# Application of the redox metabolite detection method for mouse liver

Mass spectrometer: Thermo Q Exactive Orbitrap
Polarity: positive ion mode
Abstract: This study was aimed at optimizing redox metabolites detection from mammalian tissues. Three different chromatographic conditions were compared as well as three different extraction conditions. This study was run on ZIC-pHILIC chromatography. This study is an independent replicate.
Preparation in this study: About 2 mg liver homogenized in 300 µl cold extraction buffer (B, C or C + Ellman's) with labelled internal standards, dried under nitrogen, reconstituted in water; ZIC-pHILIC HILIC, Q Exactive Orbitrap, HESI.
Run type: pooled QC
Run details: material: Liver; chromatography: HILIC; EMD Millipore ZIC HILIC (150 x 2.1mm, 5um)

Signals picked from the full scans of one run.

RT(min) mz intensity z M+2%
2.10 520.339 9.6e6 1 -
2.10 522.355 9.0e6 1 -
2.10 544.339 4.2e6 1 -
2.10 454.292 2.5e6 1 -
2.10 400.342 1.1e6 1 -
2.10 510.355 6.7e5 - -
2.10 464.282 5.1e5 - -
2.10 228.196 4.9e5 1 -
2.10 552.403 4.7e5 - -
2.10 424.342 3.3e5 - -
2.10 500.304 3.0e5 - -
2.10 785.649 2.8e5 - -
2.12 496.339 4.9e7 1 4
2.12 252.078 5.1e5 - -
2.12 542.323 2.9e5 - -
2.12 113.060 2.8e5 - -
2.17 494.324 1.3e6 1 -
2.17 240.091 1.3e6 - -
2.17 518.322 8.1e5 1 -
2.17 152.026 3.1e5 - -
2.17 398.326 2.9e5 - -
2.17 236.084 2.9e5 - -
2.19 238.099 4.2e8 1 33
2.19 239.097 1.5e6 - -
2.19 235.090 1.3e6 1 -
2.19 414.131 9.3e5 1 45
2.19 531.309 4.0e5 - -
2.19 151.031 3.1e5 - -
2.22 220.088 1.9e6 1 30
2.22 241.093 6.1e5 - -
2.22 115.054 4.2e5 - -
2.22 165.047 3.3e5 - -
2.22 226.180 2.9e5 - -
2.22 128.016 2.8e5 - -
2.24 125.015 1.1e7 1 31
2.24 813.681 4.4e5 - -
2.24 244.190 3.4e5 - -
2.27 166.042 5.1e5 - -
2.27 343.295 4.3e5 - -
2.29 533.326 1.7e6 1 -
2.29 114.091 9.8e5 - -
2.29 163.031 6.0e5 - -
2.29 498.288 3.9e5 - -
2.29 165.010 3.5e5 - -
2.29 226.069 3.4e5 - -
2.32 224.083 1.3e8 1 33
2.32 207.057 2.2e7 1 32
2.32 179.062 5.6e6 1 30
2.32 400.115 2.0e6 1 28
2.32 222.068 1.4e6 - -
2.32 226.076 5.1e5 1 -
2.32 480.278 4.9e5 1 -
2.32 226.072 3.5e5 - -
2.32 84.509 3.2e5 - -
2.34 254.094 7.2e6 1 31
2.34 223.052 6.9e5 1 32
2.34 206.073 6.8e5 1 31
2.34 516.299 5.7e5 - -
2.34 225.081 5.3e5 - -
2.34 189.046 5.0e5 - -
2.34 413.147 2.8e5 - -
2.37 253.100 1.1e6 - -
2.37 251.085 3.4e5 - -
2.37 251.094 3.2e5 - -
2.39 787.664 3.0e5 - -
2.39 300.289 2.9e5 - -
2.42 74.096 1.5e7 - -
2.42 235.100 6.2e5 - -
2.42 619.163 4.0e5 1 -
2.44 416.110 4.3e6 1 30
2.44 430.126 1.3e6 1 29
2.44 192.160 6.0e5 - -
2.44 314.232 4.3e5 - -
2.44 231.170 3.7e5 - -
2.44 461.168 3.3e5 - -
2.44 181.079 2.9e5 - -
2.47 74.097 1.2e7 - -
2.47 288.217 8.9e5 - -
2.47 239.148 7.1e5 - -
2.47 239.139 3.9e5 - -
2.47 284.197 3.0e5 - -
2.47 239.066 2.9e5 - -
2.54 226.099 3.4e5 1 27
2.57 240.078 1.3e7 1 32
2.57 237.105 2.7e6 - -
2.57 195.123 1.7e6 1 -
2.57 75.100 7.3e5 - -
2.57 195.057 4.7e5 1 28
2.57 209.073 4.5e5 - -
2.57 205.041 3.2e5 - -
2.59 221.111 7.2e7 1 4
2.59 242.094 3.3e5 - -
2.62 222.109 4.7e5 - -
2.64 221.106 6.6e5 - -
2.67 252.078 3.7e5 - -
2.72 75.100 6.5e5 - -
2.72 181.026 3.9e5 - -
2.79 238.063 1.1e6 - -
2.79 240.060 3.7e5 1 -
2.87 151.096 1.8e6 1 -
